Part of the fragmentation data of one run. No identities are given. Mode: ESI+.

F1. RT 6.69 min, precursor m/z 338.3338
338.333 (11)
268.191 (14)
267.189 (21)
266.180 (17)
257.251 (8)
256.249 (88)
135.074 (20)
134.072 (100)
83.055 (7)

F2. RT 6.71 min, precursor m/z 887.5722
887.573 (92)
885.557 (92)
869.557 (11)
577.265 (6)
576.270 (47)
575.264 (100)
547.263 (10)
516.248 (14)
515.241 (46)
184.054 (8)

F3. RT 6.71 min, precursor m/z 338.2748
338.274 (100)
267.184 (4)
257.252 (5)
256.251 (13)
134.073 (27)

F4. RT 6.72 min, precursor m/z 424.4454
424.447 (100)
237.095 (3)
193.063 (3)
187.129 (3)
158.132 (3)
151.052 (3)
131.062 (3)

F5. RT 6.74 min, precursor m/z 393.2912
393.288 (41)
167.010 (6)
150.003 (5)
149.001 (100)
133.077 (3)

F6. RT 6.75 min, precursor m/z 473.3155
473.321 (4)
418.252 (5)
417.248 (18)
363.190 (3)
362.187 (22)
361.185 (100)
306.121 (11)
305.119 (55)
250.055 (4)
249.053 (26)

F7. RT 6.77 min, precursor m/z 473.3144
473.312 (2)
418.251 (4)
417.249 (17)
363.193 (3)
362.189 (19)
361.184 (100)
306.124 (10)
305.120 (50)
250.058 (5)
249.053 (25)

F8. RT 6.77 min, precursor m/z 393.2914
393.291 (34)
391.284 (4)
391.197 (10)
281.159 (10)
150.005 (10)
149.001 (100)
145.077 (5)

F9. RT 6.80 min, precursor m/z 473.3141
470.314 (2)
418.253 (6)
417.251 (18)
363.191 (3)
362.189 (23)
361.184 (100)
306.122 (12)
305.119 (56)
250.054 (2)
249.054 (27)

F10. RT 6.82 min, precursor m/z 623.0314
623.031 (100)
558.014 (30)
541.006 (12)
540.004 (90)
477.986 (32)
475.990 (19)
455.984 (14)
415.966 (12)
413.971 (12)
393.964 (20)

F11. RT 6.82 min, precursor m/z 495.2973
495.294 (100)
493.240 (10)
477.511 (5)

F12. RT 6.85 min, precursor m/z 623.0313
623.032 (100)
558.016 (30)
540.004 (91)
477.985 (37)
475.991 (21)
455.983 (18)
415.967 (11)
413.971 (11)
393.965 (21)
331.945 (11)

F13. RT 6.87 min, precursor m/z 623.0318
623.031 (100)
558.015 (27)
541.006 (11)
540.004 (91)
477.985 (33)
475.990 (19)
455.984 (17)
415.967 (13)
413.970 (13)
393.964 (18)

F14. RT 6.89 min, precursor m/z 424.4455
424.445 (100)
366.400 (3)
151.054 (3)
125.070 (3)
123.017 (4)
114.098 (4)
88.047 (3)

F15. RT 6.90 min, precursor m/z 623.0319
623.031 (96)
558.015 (30)
540.004 (100)
477.986 (35)
475.991 (22)
455.984 (20)
415.966 (15)
413.970 (12)
393.964 (23)
331.944 (12)

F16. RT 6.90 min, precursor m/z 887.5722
887.572 (74)
885.556 (100)
869.561 (6)
577.274 (6)
576.269 (28)
575.265 (84)
547.272 (8)
516.245 (10)
515.243 (21)
473.231 (4)

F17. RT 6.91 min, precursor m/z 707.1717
707.171 (100)
361.019 (5)
360.021 (5)
359.014 (4)
357.060 (8)
356.062 (8)
355.062 (12)
299.049 (7)
223.047 (6)
184.054 (26)

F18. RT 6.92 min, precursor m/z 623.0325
623.032 (100)
558.015 (31)
540.004 (92)
477.985 (33)
475.991 (23)
455.983 (22)
415.966 (13)
413.971 (16)
393.965 (21)
331.945 (13)

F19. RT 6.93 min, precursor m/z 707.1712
707.170 (100)
361.019 (5)
357.060 (10)
356.061 (5)
355.061 (11)
301.051 (8)
299.051 (5)
285.000 (5)
223.046 (8)
184.054 (29)

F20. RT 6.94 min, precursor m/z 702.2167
429.082 (18)
371.093 (21)
359.020 (41)
356.060 (30)
355.061 (100)
299.050 (43)
284.998 (26)
225.026 (24)
223.047 (33)
184.054 (67)

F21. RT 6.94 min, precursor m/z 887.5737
887.570 (66)
885.558 (100)
869.556 (4)
577.274 (6)
576.270 (28)
575.264 (66)
547.274 (5)
516.245 (5)
515.241 (21)
473.231 (4)

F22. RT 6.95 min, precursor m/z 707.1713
707.170 (100)
361.017 (6)
358.058 (5)
357.060 (12)
356.064 (9)
355.065 (10)
299.050 (6)
223.048 (8)
185.057 (5)
184.054 (41)

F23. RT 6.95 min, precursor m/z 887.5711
887.572 (61)
885.558 (100)
869.565 (6)
593.275 (5)
577.271 (6)
576.266 (28)
575.264 (68)
547.267 (7)
516.241 (8)
515.242 (21)

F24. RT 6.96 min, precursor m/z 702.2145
429.079 (19)
371.097 (14)
359.020 (25)
356.062 (19)
355.062 (73)
300.050 (14)
299.051 (39)
284.998 (20)
223.047 (36)
184.054 (100)

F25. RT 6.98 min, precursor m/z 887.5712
887.571 (54)
885.559 (100)
869.564 (7)
827.546 (4)
577.273 (7)
576.267 (26)
575.265 (60)
516.243 (8)
515.242 (22)
459.212 (4)

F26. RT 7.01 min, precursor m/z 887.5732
887.570 (63)
885.557 (100)
869.565 (4)
577.270 (4)
576.269 (22)
575.264 (60)
547.268 (6)
516.248 (4)
515.241 (16)
473.231 (5)

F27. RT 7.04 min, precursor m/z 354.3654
354.365 (100)
285.288 (9)
284.282 (37)

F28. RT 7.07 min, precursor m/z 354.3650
354.365 (100)
285.283 (7)
284.283 (52)
158.130 (4)

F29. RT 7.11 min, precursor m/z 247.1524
189.092 (4)
165.092 (10)
148.064 (26)
125.065 (6)
124.061 (100)
107.033 (7)
66.001 (3)

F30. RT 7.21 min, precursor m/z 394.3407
394.340 (100)
392.198 (1)
335.174 (1)
324.253 (1)
323.246 (2)
322.244 (1)
135.076 (2)
134.072 (12)

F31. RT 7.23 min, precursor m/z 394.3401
394.340 (100)
355.233 (1)
335.170 (1)
324.258 (1)
323.249 (2)
322.243 (1)
209.063 (1)
135.076 (1)
134.072 (12)

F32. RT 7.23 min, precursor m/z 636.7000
636.700 (100)
634.539 (4)
634.488 (4)
633.474 (5)
620.596 (4)
619.698 (5)
618.692 (4)
352.385 (22)
324.352 (19)
121.076 (4)

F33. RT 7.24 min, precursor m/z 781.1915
781.191 (100)
723.629 (11)
722.630 (24)
359.022 (16)
357.061 (29)
356.061 (20)
355.060 (31)
301.048 (13)
299.054 (14)
223.049 (22)

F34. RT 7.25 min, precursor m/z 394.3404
394.341 (100)
355.240 (1)
324.252 (1)
323.251 (3)
322.244 (3)
135.075 (1)
134.072 (15)

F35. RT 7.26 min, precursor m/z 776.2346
429.083 (20)
371.094 (29)
359.020 (45)
357.060 (19)
356.062 (34)
355.061 (100)
299.050 (45)
297.071 (13)
284.999 (20)
223.048 (33)

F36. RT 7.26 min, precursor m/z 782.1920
782.191 (100)
723.631 (9)
722.626 (17)
361.019 (5)
358.060 (6)
357.058 (14)
356.061 (7)
355.061 (7)
299.055 (7)
223.049 (8)

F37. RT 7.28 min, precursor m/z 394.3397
394.340 (100)
352.384 (1)
323.251 (4)
322.241 (3)
252.160 (1)
135.077 (1)
134.071 (11)

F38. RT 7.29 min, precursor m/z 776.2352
429.084 (19)
371.092 (32)
359.019 (36)
357.060 (27)
356.063 (36)
355.062 (100)
299.051 (56)
284.997 (24)
281.039 (12)
223.046 (30)

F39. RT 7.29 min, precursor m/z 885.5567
885.558 (100)
883.700 (4)
827.549 (3)
722.633 (13)
594.277 (3)
593.271 (4)
576.269 (3)
575.266 (18)
547.271 (4)
515.236 (3)

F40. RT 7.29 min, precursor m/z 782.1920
782.191 (100)
723.632 (10)
722.631 (27)
360.016 (6)
358.063 (6)
357.063 (10)
356.064 (7)
355.063 (6)
301.048 (6)
285.001 (6)

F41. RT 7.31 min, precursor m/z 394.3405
394.340 (100)
355.231 (1)
324.254 (1)
323.251 (3)
322.243 (3)
291.140 (1)
147.096 (1)
145.079 (1)
135.077 (1)
134.072 (14)

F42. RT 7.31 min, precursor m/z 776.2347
722.627 (38)
429.081 (23)
371.089 (27)
359.019 (41)
357.062 (18)
356.063 (26)
355.061 (100)
299.049 (64)
284.997 (29)
223.046 (28)

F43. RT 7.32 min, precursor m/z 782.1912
782.191 (71)
723.631 (44)
722.632 (100)
358.058 (9)
357.062 (18)
356.072 (8)
299.051 (10)
284.997 (8)
124.061 (11)
81.040 (10)

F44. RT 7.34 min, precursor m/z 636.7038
636.705 (100)
634.574 (5)
634.510 (4)
619.696 (5)
618.694 (11)
353.391 (7)
352.384 (18)
324.354 (23)
300.280 (4)
282.269 (5)

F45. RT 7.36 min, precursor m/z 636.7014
636.702 (100)
635.145 (7)
634.708 (5)
634.151 (5)
618.699 (6)
494.454 (5)
353.390 (5)
352.383 (18)
324.352 (21)
133.023 (5)

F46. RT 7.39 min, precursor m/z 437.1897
437.188 (100)
434.438 (5)
434.366 (6)
407.433 (6)
406.432 (5)
380.413 (6)
196.185 (6)
123.019 (6)
114.101 (5)

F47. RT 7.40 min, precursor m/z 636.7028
636.702 (100)
635.150 (5)
634.434 (3)
633.443 (5)
618.692 (10)
353.399 (5)
352.386 (25)
347.172 (3)
324.351 (25)
239.110 (3)

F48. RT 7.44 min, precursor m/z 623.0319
623.032 (100)
558.016 (30)
541.007 (10)
540.004 (86)
477.986 (34)
475.990 (22)
455.983 (19)
415.967 (13)
413.972 (13)
393.964 (23)

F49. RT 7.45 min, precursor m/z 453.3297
453.329 (13)
451.198 (5)
188.021 (8)
187.018 (100)
181.061 (6)
179.044 (5)
123.016 (6)

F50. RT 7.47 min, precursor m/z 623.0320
623.032 (100)
558.014 (29)
540.003 (87)
477.985 (35)
475.988 (22)
455.982 (16)
415.966 (10)
413.970 (12)
393.964 (21)
331.945 (10)

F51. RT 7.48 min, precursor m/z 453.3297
453.335 (21)
451.353 (6)
451.229 (5)
394.439 (6)
279.103 (6)
251.113 (6)
205.031 (9)
188.021 (16)
187.018 (100)

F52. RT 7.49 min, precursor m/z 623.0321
623.031 (100)
558.015 (30)
541.007 (13)
540.003 (92)
477.984 (42)
475.990 (23)
455.983 (20)
413.970 (14)
393.964 (25)
331.945 (13)

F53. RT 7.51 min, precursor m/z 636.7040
636.703 (100)
635.144 (4)
634.585 (3)
634.543 (4)
634.143 (3)
356.383 (4)
352.388 (13)
325.359 (4)
324.353 (15)
95.056 (4)

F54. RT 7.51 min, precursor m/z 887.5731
887.569 (100)
885.553 (65)
827.558 (10)
723.638 (9)
722.631 (28)
593.274 (13)
576.268 (18)
575.269 (39)
548.276 (9)
515.245 (11)

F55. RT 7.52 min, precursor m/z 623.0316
623.032 (98)
558.015 (29)
540.004 (100)
477.986 (39)
475.990 (26)
455.983 (19)
415.967 (12)
413.971 (16)
393.963 (19)
331.945 (12)

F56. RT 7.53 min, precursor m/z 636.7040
636.703 (100)
635.156 (4)
634.739 (3)
634.616 (5)
634.524 (5)
633.518 (4)
618.692 (8)
352.387 (17)
325.359 (7)
324.355 (16)

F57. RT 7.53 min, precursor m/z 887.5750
887.572 (100)
885.556 (48)
827.545 (10)
723.639 (9)
722.627 (25)
720.647 (6)
593.270 (7)
576.271 (8)
575.263 (31)
547.274 (15)

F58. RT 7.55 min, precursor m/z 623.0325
623.031 (100)
558.015 (32)
540.003 (91)
477.986 (39)
475.990 (20)
455.984 (21)
415.965 (14)
413.971 (15)
393.963 (22)
331.943 (11)

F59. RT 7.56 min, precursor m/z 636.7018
636.701 (100)
619.685 (5)
618.692 (4)
356.379 (6)
352.388 (21)
325.356 (6)
324.352 (18)
295.132 (3)
283.251 (4)
193.102 (3)

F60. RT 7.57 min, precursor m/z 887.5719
887.571 (100)
885.643 (13)
885.559 (80)
827.556 (13)
723.634 (19)
722.629 (55)
593.277 (9)
576.265 (13)
575.263 (37)
547.265 (17)

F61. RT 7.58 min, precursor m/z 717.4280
717.425 (20)
715.544 (6)
551.325 (3)
499.287 (6)
498.281 (28)
497.277 (100)
441.214 (10)
335.210 (3)
193.141 (4)
137.071 (5)

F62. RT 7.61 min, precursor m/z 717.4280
717.430 (20)
715.590 (9)
714.649 (3)
714.613 (3)
714.545 (3)
551.326 (3)
499.280 (6)
498.280 (27)
497.276 (100)
441.213 (11)

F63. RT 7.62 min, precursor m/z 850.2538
430.082 (14)
429.083 (22)
371.094 (36)
359.019 (31)
357.060 (13)
356.061 (34)
355.062 (100)
299.050 (30)
284.997 (15)
223.048 (22)

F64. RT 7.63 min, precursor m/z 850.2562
429.085 (20)
371.094 (31)
359.022 (31)
357.058 (18)
356.062 (30)
355.061 (100)
299.050 (32)
284.995 (15)
281.039 (12)
223.048 (16)

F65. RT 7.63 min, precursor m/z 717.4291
717.426 (18)
715.597 (11)
714.599 (5)
499.274 (4)
498.281 (25)
497.275 (100)
441.215 (7)
243.131 (3)
193.142 (3)
151.092 (4)

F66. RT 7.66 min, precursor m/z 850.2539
429.081 (24)
371.093 (34)
360.021 (15)
359.019 (37)
357.059 (28)
356.063 (31)
355.061 (100)
299.049 (30)
284.999 (17)
223.049 (22)

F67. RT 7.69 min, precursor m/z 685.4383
685.438 (100)
683.587 (7)
665.631 (14)
664.626 (31)
647.623 (8)
646.619 (7)
298.263 (9)
280.250 (25)
262.238 (23)
245.210 (7)

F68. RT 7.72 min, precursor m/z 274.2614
274.261 (100)
256.247 (17)
254.233 (15)
106.058 (9)
88.047 (6)
70.034 (4)

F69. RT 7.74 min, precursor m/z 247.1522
189.093 (2)
165.094 (6)
148.064 (20)
125.065 (7)
124.062 (100)
107.033 (11)
66.001 (2)

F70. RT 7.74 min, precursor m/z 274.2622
274.262 (100)
272.245 (5)
257.253 (6)
256.249 (17)
255.235 (8)
254.234 (13)
212.218 (6)
102.063 (7)
88.046 (5)

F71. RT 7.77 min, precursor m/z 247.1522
165.093 (11)
149.068 (3)
148.064 (26)
125.064 (8)
124.061 (100)
108.039 (2)
107.033 (9)

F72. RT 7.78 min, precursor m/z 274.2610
274.261 (100)
272.246 (6)
256.250 (25)
255.236 (5)
254.232 (16)
230.232 (5)
212.218 (9)
106.059 (10)
100.049 (6)
88.045 (14)

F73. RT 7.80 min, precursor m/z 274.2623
274.261 (100)
256.247 (15)
254.237 (10)
230.230 (7)
230.123 (4)
212.218 (6)
148.066 (5)
106.058 (5)
102.063 (7)
88.044 (5)

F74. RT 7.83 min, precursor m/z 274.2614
274.261 (100)
256.249 (12)
255.238 (5)
254.232 (10)
230.237 (7)
212.217 (6)
106.058 (16)
100.047 (5)
88.044 (8)

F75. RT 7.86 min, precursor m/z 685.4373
685.438 (100)
683.636 (5)
682.634 (7)
665.630 (14)
664.629 (15)
647.622 (6)
384.379 (4)
298.262 (10)
280.251 (14)
262.240 (18)

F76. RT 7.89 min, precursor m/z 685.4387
685.440 (100)
683.638 (6)
683.595 (5)
683.553 (5)
665.625 (6)
664.629 (12)
646.620 (5)
298.263 (8)
280.251 (16)
262.239 (17)

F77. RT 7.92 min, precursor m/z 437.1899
437.188 (100)
435.229 (8)
435.196 (6)
434.336 (5)
381.187 (6)
325.152 (6)
209.059 (6)
114.103 (6)

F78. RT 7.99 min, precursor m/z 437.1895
437.188 (100)
435.267 (5)
435.223 (12)
195.081 (6)
193.065 (6)

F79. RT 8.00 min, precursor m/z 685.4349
685.438 (100)
683.643 (6)
665.627 (10)
664.625 (17)
648.623 (5)
646.617 (7)
298.261 (7)
281.255 (7)
280.253 (13)
262.239 (10)

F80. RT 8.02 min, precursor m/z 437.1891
437.190 (100)
237.091 (10)
123.014 (6)
121.039 (5)

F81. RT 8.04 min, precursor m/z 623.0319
623.031 (100)
620.709 (10)
558.014 (30)
540.004 (87)
477.984 (38)
475.990 (20)
455.982 (16)
413.971 (13)
393.964 (17)
331.943 (12)

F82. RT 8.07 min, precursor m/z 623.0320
623.032 (100)
620.708 (14)
558.014 (26)
540.005 (86)
477.987 (31)
475.990 (20)
455.984 (14)
413.976 (14)
393.963 (24)
351.954 (11)

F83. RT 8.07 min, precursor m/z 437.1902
437.189 (100)
435.228 (12)
435.189 (4)
293.125 (5)
279.109 (5)
263.115 (4)
237.093 (6)
209.063 (6)
195.081 (5)
181.064 (5)

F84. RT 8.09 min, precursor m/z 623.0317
623.030 (100)
620.704 (16)
558.016 (27)
541.007 (11)
540.005 (93)
477.984 (32)
475.989 (22)
455.982 (17)
415.965 (15)
393.963 (21)

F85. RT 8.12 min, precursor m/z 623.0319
623.031 (99)
620.709 (15)
558.016 (27)
540.005 (100)
477.985 (42)
475.993 (23)
455.983 (19)
415.966 (15)
413.969 (16)
393.964 (25)

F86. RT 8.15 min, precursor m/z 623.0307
623.032 (94)
620.711 (13)
558.016 (38)
540.005 (100)
477.986 (36)
475.990 (23)
455.984 (19)
415.964 (14)
413.969 (18)
393.964 (21)

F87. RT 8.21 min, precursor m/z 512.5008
512.504 (83)
510.493 (7)
509.318 (7)
284.253 (10)
283.252 (75)
274.261 (8)
257.253 (25)
256.250 (100)
228.216 (9)
124.061 (5)

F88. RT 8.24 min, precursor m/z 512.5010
512.501 (79)
510.489 (11)
295.143 (9)
284.257 (26)
283.250 (100)
274.258 (20)
257.253 (28)
256.250 (94)
228.216 (9)
123.015 (9)

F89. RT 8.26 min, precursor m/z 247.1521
189.093 (3)
165.092 (11)
149.064 (4)
148.063 (23)
125.066 (6)
124.062 (100)
107.033 (8)

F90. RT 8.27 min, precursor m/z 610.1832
608.668 (100)
590.653 (13)
356.061 (21)
355.061 (43)
352.385 (27)
299.049 (15)
296.319 (19)
239.079 (15)
167.036 (14)
149.023 (14)

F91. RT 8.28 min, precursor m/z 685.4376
685.567 (1)
685.437 (100)

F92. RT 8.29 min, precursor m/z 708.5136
664.460 (33)
663.454 (73)
609.398 (15)
608.394 (53)
607.389 (100)
552.332 (43)
551.327 (96)
496.266 (29)
495.263 (86)
439.199 (13)

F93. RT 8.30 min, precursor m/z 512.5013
512.498 (77)
510.300 (6)
285.258 (8)
284.255 (27)
283.252 (100)
257.253 (19)
256.249 (87)
237.098 (8)
209.059 (7)
88.046 (7)

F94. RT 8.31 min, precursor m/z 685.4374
685.437 (100)

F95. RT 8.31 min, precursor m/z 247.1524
166.099 (2)
165.092 (11)
149.068 (3)
148.064 (22)
125.064 (5)
124.062 (100)
107.034 (5)
83.028 (3)
80.915 (2)

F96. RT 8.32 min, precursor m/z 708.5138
664.458 (30)
663.456 (71)
609.398 (8)
608.395 (39)
607.392 (98)
552.330 (40)
551.327 (99)
496.266 (32)
495.263 (100)
439.199 (23)

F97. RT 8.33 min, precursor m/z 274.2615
274.261 (100)
257.251 (9)
256.249 (21)
254.234 (10)
230.123 (4)
212.221 (5)
106.058 (16)
102.060 (6)
88.046 (5)

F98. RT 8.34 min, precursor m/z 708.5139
665.457 (8)
664.457 (31)
663.452 (61)
608.393 (39)
607.390 (88)
552.329 (39)
551.327 (100)
496.266 (30)
495.262 (87)
439.199 (17)

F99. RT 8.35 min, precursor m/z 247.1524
189.096 (4)
165.091 (10)
149.065 (3)
148.065 (25)
125.063 (6)
124.062 (100)
107.033 (11)
83.029 (3)

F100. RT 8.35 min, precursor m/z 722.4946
686.440 (31)
685.437 (100)
664.456 (3)
663.452 (7)
608.393 (5)
607.390 (13)
552.330 (5)
551.326 (13)
496.267 (4)
495.263 (14)

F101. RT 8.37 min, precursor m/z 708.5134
664.456 (30)
663.455 (71)
609.397 (9)
608.394 (42)
607.391 (88)
552.331 (43)
551.328 (100)
496.266 (29)
495.262 (99)
439.199 (16)

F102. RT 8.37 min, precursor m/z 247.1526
189.094 (4)
165.091 (15)
148.063 (32)
125.063 (3)
124.061 (100)
107.032 (8)
83.028 (4)

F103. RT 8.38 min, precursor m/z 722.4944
686.440 (33)
685.437 (100)
664.459 (4)
663.453 (8)
608.392 (6)
607.390 (12)
552.329 (5)
551.327 (14)
496.265 (3)
495.262 (10)

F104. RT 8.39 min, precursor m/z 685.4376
685.437 (100)

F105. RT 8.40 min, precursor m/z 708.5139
664.457 (37)
663.454 (72)
608.394 (49)
607.392 (97)
553.331 (11)
552.330 (42)
551.327 (100)
496.268 (27)
495.264 (94)
439.199 (21)

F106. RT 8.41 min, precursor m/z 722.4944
686.441 (30)
685.437 (100)
664.458 (4)
663.454 (7)
608.394 (6)
607.391 (12)
552.330 (5)
551.328 (16)
496.267 (4)
495.263 (13)

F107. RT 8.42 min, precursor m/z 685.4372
685.437 (100)

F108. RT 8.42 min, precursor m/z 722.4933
686.440 (32)
685.437 (100)
664.459 (4)
663.455 (7)
608.393 (5)
607.392 (13)
552.330 (6)
551.326 (14)
496.265 (4)
495.264 (14)

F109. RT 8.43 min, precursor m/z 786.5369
664.454 (11)
663.454 (29)
608.394 (15)
607.390 (29)
552.331 (11)
551.329 (34)
496.268 (9)
495.264 (23)
125.061 (10)
124.061 (100)

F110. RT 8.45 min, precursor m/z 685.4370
685.437 (100)

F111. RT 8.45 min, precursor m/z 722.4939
686.440 (31)
685.437 (100)
664.457 (3)
663.454 (8)
608.394 (5)
607.390 (12)
552.331 (5)
551.328 (15)
496.266 (4)
495.264 (14)

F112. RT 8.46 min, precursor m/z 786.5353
664.460 (10)
663.454 (21)
609.402 (4)
608.392 (11)
607.391 (27)
552.331 (8)
551.327 (25)
495.263 (18)
125.061 (11)
124.061 (100)

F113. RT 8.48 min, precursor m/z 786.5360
664.456 (7)
663.455 (22)
608.398 (11)
607.392 (22)
552.328 (10)
551.328 (25)
496.267 (8)
495.262 (21)
125.061 (11)
124.061 (100)

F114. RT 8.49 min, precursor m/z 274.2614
274.261 (100)
256.252 (17)
254.230 (10)
230.127 (8)
212.221 (6)
117.043 (5)
102.066 (6)
88.048 (6)

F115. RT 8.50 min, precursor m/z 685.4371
685.437 (100)

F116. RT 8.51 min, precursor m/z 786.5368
664.455 (11)
663.458 (21)
608.393 (13)
607.389 (33)
552.327 (12)
551.327 (29)
496.268 (10)
495.264 (23)
125.063 (15)
124.061 (100)

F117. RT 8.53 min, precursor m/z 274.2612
274.261 (100)
257.249 (5)
256.249 (15)
254.234 (16)
212.220 (7)
106.060 (9)
88.044 (10)

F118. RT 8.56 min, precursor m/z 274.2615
274.262 (100)
256.248 (14)
254.230 (11)
212.226 (6)
106.058 (5)
102.063 (4)
88.046 (5)

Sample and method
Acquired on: impact HD
Study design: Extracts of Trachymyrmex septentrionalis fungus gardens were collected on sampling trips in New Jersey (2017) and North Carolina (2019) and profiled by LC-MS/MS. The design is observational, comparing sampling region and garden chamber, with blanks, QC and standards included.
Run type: blank
Project: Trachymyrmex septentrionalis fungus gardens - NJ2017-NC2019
